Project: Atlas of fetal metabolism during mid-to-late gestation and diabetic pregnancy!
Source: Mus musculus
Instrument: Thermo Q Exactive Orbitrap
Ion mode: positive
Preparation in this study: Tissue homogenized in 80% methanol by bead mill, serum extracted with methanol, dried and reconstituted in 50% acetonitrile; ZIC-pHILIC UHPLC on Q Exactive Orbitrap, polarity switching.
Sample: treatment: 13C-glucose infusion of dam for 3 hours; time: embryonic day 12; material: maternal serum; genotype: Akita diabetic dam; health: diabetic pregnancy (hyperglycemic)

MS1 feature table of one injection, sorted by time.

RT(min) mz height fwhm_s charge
4.98 190.0818 2.8e4 35 -
4.98 329.0034 2.6e4 60 -
5.03 243.0520 3.6e5 22 1
5.03 118.0750 2.7e5 28 -
5.03 150.0097 2.2e5 19 -
5.03 150.0392 1.6e5 31 -
5.03 277.1018 1.6e5 35 -
5.03 203.1020 1.1e5 35 -
5.03 150.1082 1.0e5 25 -
5.03 151.0547 7.3e4 28 -
5.03 150.0819 6.5e4 22 -
5.03 166.0970 3.3e4 35 -
5.03 432.2360 3.0e4 113 -
5.03 74.0235 3.0e4 32 -
5.03 121.0936 2.9e4 22 -
5.08 393.1752 2.3e5 22 1
5.08 150.0517 1.3e5 25 -
5.08 267.1175 1.2e5 28 -
5.08 431.1668 1.2e5 19 -
5.08 375.2010 8.2e4 25 -
5.08 249.0600 6.0e4 22 -
5.08 176.1275 5.2e4 53 -
5.08 192.0964 5.1e4 31 -
5.08 188.1377 4.1e4 25 -
5.08 134.1339 3.4e4 28 -
5.08 227.0630 2.7e4 22 -
5.08 182.0806 2.6e4 19 -
5.14 144.0803 2.9e5 28 -
5.14 159.0911 1.7e5 32 -
5.14 119.0159 1.6e5 25 -
5.14 150.0080 1.6e5 31 -
5.14 136.0422 1.4e5 22 -
5.14 481.1908 1.4e5 25 1
5.14 291.1174 1.3e5 34 -
5.14 150.0528 1.2e5 16 -
5.14 296.1258 7.3e4 22 -
5.14 388.1882 6.7e4 28 -
5.14 676.2061 5.8e4 56 1
5.14 134.0756 4.5e4 25 -
5.14 422.2013 3.9e4 13 -
5.14 130.0644 3.9e4 25 -
5.14 142.0645 3.1e4 16 -
5.14 244.1169 3.0e4 50 -
5.14 245.1599 3.0e4 16 -
5.14 169.1218 2.6e4 31 -
5.14 117.0565 2.2e4 13 -
5.14 382.1596 2.2e4 13 -
5.19 129.0656 2.9e5 28 -
5.19 218.1127 1.9e5 28 1
5.19 170.0595 1.5e5 22 -
5.19 205.1732 1.3e5 16 -
5.19 302.1332 1.3e5 31 -
5.19 118.0654 1.3e5 25 -
5.19 205.0883 1.0e5 13 -
5.19 116.1070 1.0e5 25 -
5.19 278.1697 9.3e4 22 -
5.19 351.1647 8.8e4 22 -
5.19 206.0939 8.6e4 32 -
5.19 114.0548 7.6e4 28 -
5.19 307.1487 7.5e4 28 -
5.19 188.0016 6.2e4 22 -
5.19 205.1368 6.1e4 28 -
5.19 205.0830 5.9e4 13 -
5.19 308.1590 5.8e4 32 -
5.19 169.0577 5.4e4 28 -
5.19 443.2270 5.1e4 25 -
5.19 234.0962 4.9e4 35 -
5.19 143.0721 4.9e4 22 -
5.19 160.0599 4.8e4 25 -
5.19 188.0984 4.8e4 25 -
5.19 220.0807 4.3e4 34 -
5.19 150.0842 4.2e4 22 -
5.19 697.8303 3.6e4 16 -
5.19 160.0752 3.6e4 22 -
5.19 137.0804 3.2e4 22 -
5.19 205.1097 3.2e4 19 -
5.19 170.9692 2.6e4 13 -
5.19 165.1129 2.3e4 63 -
5.24 213.1225 1.0e5 63 -
5.24 201.0864 6.4e4 35 -
5.24 426.1850 6.1e4 22 -
5.24 293.1331 5.9e4 32 -
5.24 380.1642 5.9e4 44 -
5.24 250.1388 4.3e4 19 -
5.24 134.1010 4.1e4 22 -
5.24 134.1350 4.0e4 19 -
5.24 208.0594 3.7e4 19 -
5.24 152.1275 3.1e4 113 -
5.24 353.1904 3.0e4 25 -
5.24 273.1070 2.4e4 19 -
5.24 138.0737 2.3e4 31 -
5.24 155.1061 2.1e4 50 -
5.24 192.1589 2.1e4 28 -
5.24 456.1018 2.0e4 35 -
5.30 350.1017 3.1e5 16 -
5.30 261.1434 2.7e5 31 1
5.30 184.0711 1.7e5 25 -
5.30 176.0911 1.3e5 28 -
5.30 205.0664 1.0e5 25 -
5.30 212.1301 9.9e4 38 -
5.30 205.0814 6.1e4 28 -
5.30 374.1544 5.4e4 38 -
5.30 138.0756 4.9e4 38 -
5.30 336.1751 4.2e4 28 -
5.30 199.0629 3.9e4 22 -
5.30 509.1141 3.6e4 19 -
5.30 178.0704 3.2e4 38 -
5.30 301.1492 3.1e4 16 -
5.30 200.9754 3.0e4 16 -
5.30 276.0789 2.5e4 38 -
5.30 392.1645 2.3e4 31 -
5.30 193.1330 2.2e4 50 -
5.30 371.0129 2.1e4 16 -
5.35 332.1452 3.5e5 19 1
5.35 204.1331 3.1e5 28 -
5.35 434.1202 2.2e5 31 -
5.35 315.1570 1.8e5 31 -
5.35 157.0603 1.7e5 19 -
5.35 401.0956 1.6e5 16 -
5.35 147.1123 1.5e5 35 -
5.35 120.0652 1.4e5 53 -
5.35 159.0759 1.4e5 25 -
5.35 295.1276 1.1e5 25 -
5.35 239.0072 8.8e4 28 -
5.35 146.0265 8.4e4 107 -
5.35 162.1119 7.4e4 38 -
5.35 276.1948 6.4e4 128 -
5.35 327.0065 6.3e4 47 -
5.35 445.0590 6.3e4 28 -
5.35 261.0836 6.1e4 19 -
5.35 158.0807 5.8e4 31 -
5.35 483.1174 5.4e4 19 -
5.35 301.0100 5.4e4 25 -
5.35 245.0151 5.4e4 35 -
5.35 378.1489 4.8e4 31 -
5.35 182.0476 3.8e4 16 -
5.35 448.1808 3.4e4 22 -
5.35 342.2009 3.2e4 28 -
5.35 221.1122 3.2e4 28 -
5.35 192.0496 2.7e4 16 -
5.35 427.1218 2.5e4 13 -
5.35 119.0696 2.4e4 28 -
5.35 527.0505 2.3e4 12 -
5.35 289.1492 2.2e4 13 -
5.35 401.1647 2.2e4 18 -
5.35 228.2314 2.1e4 44 -
5.35 538.0932 2.1e4 19 -
5.40 423.0773 2.9e5 22 1
5.40 188.1274 2.6e5 28 -
5.40 304.1142 2.3e5 22 -
5.40 218.0780 2.2e5 22 -
5.40 204.0860 1.7e5 41 -
5.40 444.1358 1.3e5 15 -
5.40 227.1130 1.1e5 28 -
5.40 455.1785 9.7e4 22 -
5.40 487.1762 6.5e4 22 -
5.40 371.1562 5.4e4 22 -
5.40 279.0285 4.7e4 19 -
5.40 193.1178 4.2e4 18 -
5.40 216.1222 3.7e4 47 -
5.40 645.1033 3.4e4 12 -
5.40 246.1326 3.1e4 38 -
5.40 403.1805 3.0e4 31 -
5.40 325.1591 2.7e4 35 -
5.40 181.0853 2.7e4 22 -
5.40 431.0629 2.6e4 15 -
5.40 201.0216 2.6e4 16 -
5.40 266.1224 2.6e4 50 -
5.40 379.1597 2.5e4 25 -
5.40 656.1452 2.4e4 18 -
5.40 295.1486 2.3e4 19 -
5.40 142.0858 2.2e4 44 -
5.40 318.1645 1.6e4 19 -
5.45 348.1401 9.0e4 18 -
5.45 194.0476 8.3e4 25 -
5.45 264.1540 7.2e4 15 -
5.45 206.0657 4.8e4 41 -
5.45 306.1647 4.5e4 22 -
5.45 359.1829 3.9e4 22 -
5.45 266.0737 3.8e4 22 -
5.45 185.1643 3.8e4 25 -
5.45 186.0755 3.7e4 28 -
5.45 315.0785 2.8e4 25 -
5.45 322.1597 2.7e4 19 -
5.45 279.1174 2.7e4 41 -
5.45 698.0122 2.7e4 38 -
5.45 807.5682 2.6e4 47 -
5.45 816.2157 2.2e4 15 -
5.45 529.2166 1.8e4 12 -
5.50 282.1185 2.6e5 22 -
5.50 224.1119 2.0e5 54 -
5.50 212.0858 8.8e4 57 -
5.50 166.1069 8.3e4 22 -
5.50 170.1165 7.4e4 35 -
5.50 170.1495 6.2e4 32 -
5.50 396.1068 6.1e4 19 -
5.50 170.0838 5.9e4 16 -
5.50 182.1017 5.9e4 28 -
5.50 192.0860 4.8e4 31 -
5.50 130.0608 4.3e4 22 -
5.50 217.1540 4.2e4 22 -
5.50 435.1236 3.8e4 28 -
5.50 212.1110 3.3e4 28 -
5.50 786.5955 3.1e4 41 -
5.50 316.1740 3.0e4 22 -
5.50 320.1689 2.8e4 16 -
5.50 212.1384 2.7e4 28 -
5.50 74.0604 2.3e4 73 -
5.50 167.0910 2.1e4 16 -
5.50 174.0756 1.9e4 12 -
5.55 124.0867 3.1e5 31 -
5.55 292.1490 2.9e5 19 1
5.55 330.1296 1.8e5 19 1
5.55 118.1032 1.7e5 22 -
5.55 118.0684 1.6e5 16 -
5.55 158.0442 1.3e5 25 -
5.55 339.1747 1.0e5 22 -
5.55 212.1048 9.7e4 44 -
5.55 171.0892 9.1e4 31 -
5.55 259.0526 7.6e4 25 -
5.55 130.1587 7.0e4 28 -
5.55 212.1028 6.4e4 38 -
5.55 422.1032 5.4e4 19 -
5.55 278.1334 4.8e4 22 -
5.55 196.0631 4.1e4 22 -
5.55 212.0523 3.9e4 35 -
5.55 500.2941 3.5e4 22 -
5.55 323.1435 3.3e4 22 -
5.55 104.0592 2.9e4 25 -
5.55 104.0986 2.7e4 25 -
5.55 404.9837 2.7e4 28 -
5.55 238.1275 2.5e4 28 -
5.55 276.1543 2.5e4 16 -
5.55 278.1220 2.3e4 19 -
5.55 72.0877 2.3e4 16 -
5.55 168.0684 2.0e4 47 -
5.61 164.0734 3.8e5 22 -
5.61 356.2163 2.0e5 25 1
5.61 341.1724 1.4e5 22 -
5.61 616.1741 1.2e5 95 -
5.61 147.0469 1.2e5 22 -
5.61 197.0527 9.1e4 28 -
5.61 212.1785 8.7e4 35 -
5.61 244.0786 6.4e4 47 -
5.61 399.3565 5.6e4 25 -
5.61 644.3402 5.5e4 28 2
5.61 170.1524 5.4e4 16 -
5.61 206.1380 5.3e4 28 -
5.61 170.0846 5.1e4 32 -
5.61 306.1898 3.7e4 19 -
5.61 235.1641 3.6e4 13 -
5.61 104.0424 3.1e4 34 -
5.61 351.1744 3.1e4 16 -
5.61 130.1014 3.0e4 22 -
5.61 362.1541 3.0e4 31 -
5.61 116.1434 2.9e4 19 -
5.61 130.1250 2.6e4 19 -
5.61 478.1442 2.5e4 19 -
5.66 118.0826 3.4e5 13 -
5.66 267.0576 2.1e5 22 -
5.66 733.2521 1.4e5 25 1
5.66 212.0599 1.3e5 19 -
5.66 212.0120 1.1e5 54 -
5.66 352.1696 8.2e4 13 -
5.66 170.0674 8.0e4 25 -
5.66 170.0324 7.7e4 32 -
5.66 177.0863 7.4e4 35 -
5.66 930.4215 7.2e4 22 2
5.66 272.0880 6.9e4 19 -
5.66 245.0758 6.4e4 25 -
5.66 170.0993 5.4e4 28 -
5.66 257.0731 5.3e4 19 -
5.66 84.0811 4.7e4 25 -
5.66 170.1141 4.5e4 25 -
5.66 336.1999 4.4e4 13 -
5.66 385.1812 4.2e4 16 -
5.66 127.0499 3.3e4 22 -
5.66 162.0214 3.2e4 79 -
5.66 831.5160 3.2e4 13 -
5.66 294.1104 3.1e4 19 -
5.66 188.1023 3.1e4 38 -
5.66 253.0842 2.9e4 19 -
5.66 168.0650 2.2e4 44 -
5.66 145.0967 2.1e4 22 -
5.66 375.1591 1.9e4 19 -
5.71 240.1080 2.2e5 22 -
5.71 116.0367 1.9e5 9 -
5.71 118.0783 1.7e5 25 -
5.71 166.0719 8.6e4 22 -
5.71 117.0670 6.8e4 13 -
5.71 155.0097 6.0e4 22 -
5.71 923.4623 5.2e4 25 -
5.71 235.0916 4.5e4 22 -
5.71 334.1844 4.0e4 25 -
5.71 162.0495 3.6e4 19 -
5.71 240.0944 3.3e4 19 -
5.71 172.0362 3.0e4 19 -
5.71 188.0910 2.7e4 57 -
5.76 119.0831 1.4e5 13 -
5.76 212.1746 8.0e4 47 -
5.76 831.4172 6.3e4 22 -
5.76 290.1334 5.8e4 19 -
5.76 617.1769 5.4e4 82 -
5.76 236.1483 3.9e4 22 -
5.76 262.0898 2.8e4 13 -
5.76 798.4364 2.7e4 25 -
5.76 270.0726 2.4e4 13 -
5.76 350.1538 2.0e4 13 -
5.82 203.1383 2.1e5 22 -
5.82 173.0914 1.2e5 35 -
5.82 116.1062 1.2e5 13 -
5.82 337.1590 6.6e4 19 -
5.82 381.1782 4.9e4 19 -
5.82 245.1484 4.7e4 35 -
5.82 320.1589 4.4e4 16 -
5.82 262.1385 4.2e4 13 -
5.82 210.0965 2.6e4 16 -
5.82 236.0720 2.2e4 44 -
5.87 90.0551 2.7e5 13 -
5.87 250.1385 2.2e5 19 -
5.87 160.0963 1.8e5 44 -
5.87 272.1228 8.0e4 22 -
5.87 276.1253 7.7e4 25 -
5.87 316.1142 7.3e4 25 -
5.87 227.1381 5.4e4 19 -
5.87 160.0339 4.8e4 19 -
5.87 225.1153 4.7e4 25 -
5.87 230.1323 3.0e4 28 -
5.93 970.6972 3.4e5 41 -
5.93 138.0520 3.0e5 19 -
5.93 970.8088 2.8e5 38 -
5.93 968.5842 1.8e5 25 -
5.93 354.2006 1.1e5 25 -
5.93 286.1747 9.8e4 22 -
5.93 969.1399 9.3e4 16 -
5.93 133.0426 7.8e4 28 -
5.93 873.5283 7.7e4 13 -
5.93 731.2364 7.3e4 19 -
5.93 309.1463 5.3e4 19 -
5.93 873.2262 5.2e4 25 -
5.93 972.1444 3.7e4 19 -
5.93 219.1219 3.5e4 19 -
5.93 90.0916 3.4e4 41 -
5.93 365.2052 1.9e4 19 -
5.98 229.1537 3.8e5 25 1
5.98 116.0625 3.2e5 16 -
5.98 116.0767 3.1e5 16 -
5.98 116.0783 2.7e5 19 -
5.98 116.0797 2.7e5 16 -
5.98 211.1044 1.6e5 22 -
5.98 133.0656 1.0e5 22 -
5.98 133.0191 9.7e4 25 -
5.98 971.4768 8.7e4 44 -
5.98 873.6287 7.0e4 44 -
5.98 968.1344 7.0e4 19 -
5.98 219.1330 6.0e4 22 -
5.98 872.0263 5.8e4 25 -
5.98 157.0967 4.1e4 47 -
5.98 255.1328 4.1e4 13 -
5.98 375.2334 3.8e4 19 -
5.98 397.3408 3.8e4 22 -
5.98 133.0811 3.5e4 16 -
5.98 498.2788 3.3e4 19 -
5.98 115.0172 2.8e4 16 -
5.98 107.8423 2.8e4 19 -
5.98 207.0967 2.6e4 35 -
5.98 154.0259 2.2e4 13 -
5.98 205.1175 1.9e4 13 -
6.03 260.1957 2.0e5 22 1
6.03 147.0435 1.8e5 22 -
6.03 116.0641 1.6e5 32 -
6.03 968.8045 1.3e5 31 -
6.03 119.0489 1.0e5 22 -
6.03 971.9216 1.0e5 16 1
6.03 182.0534 9.8e4 16 -
6.03 971.2543 9.5e4 44 -
6.03 134.0574 9.0e4 25 -
6.03 265.1130 8.5e4 25 -
6.03 182.1450 8.5e4 19 -
6.03 393.1669 8.4e4 25 -
6.03 875.8324 7.0e4 28 2
6.03 182.0750 6.8e4 28 -
6.03 182.0144 6.6e4 22 -
6.03 871.7240 4.6e4 44 -
6.03 872.1273 4.5e4 19 -
6.03 190.1429 4.1e4 13 -
6.03 183.0774 4.1e4 19 -
6.03 273.1068 3.8e4 19 -
6.03 969.6967 3.7e4 38 -
6.03 225.0860 3.5e4 19 -
6.08 122.1161 3.3e5 12 -
6.08 116.0386 3.1e5 19 -
6.08 970.2532 2.9e5 41 3
6.08 970.1416 2.4e5 35 3
6.08 122.0942 1.9e5 12 -
6.08 314.1331 1.5e5 19 -
6.08 876.2337 1.4e5 25 -
6.08 288.2016 1.3e5 25 -
6.08 204.0624 1.3e5 19 -
6.08 123.0437 1.3e5 25 -
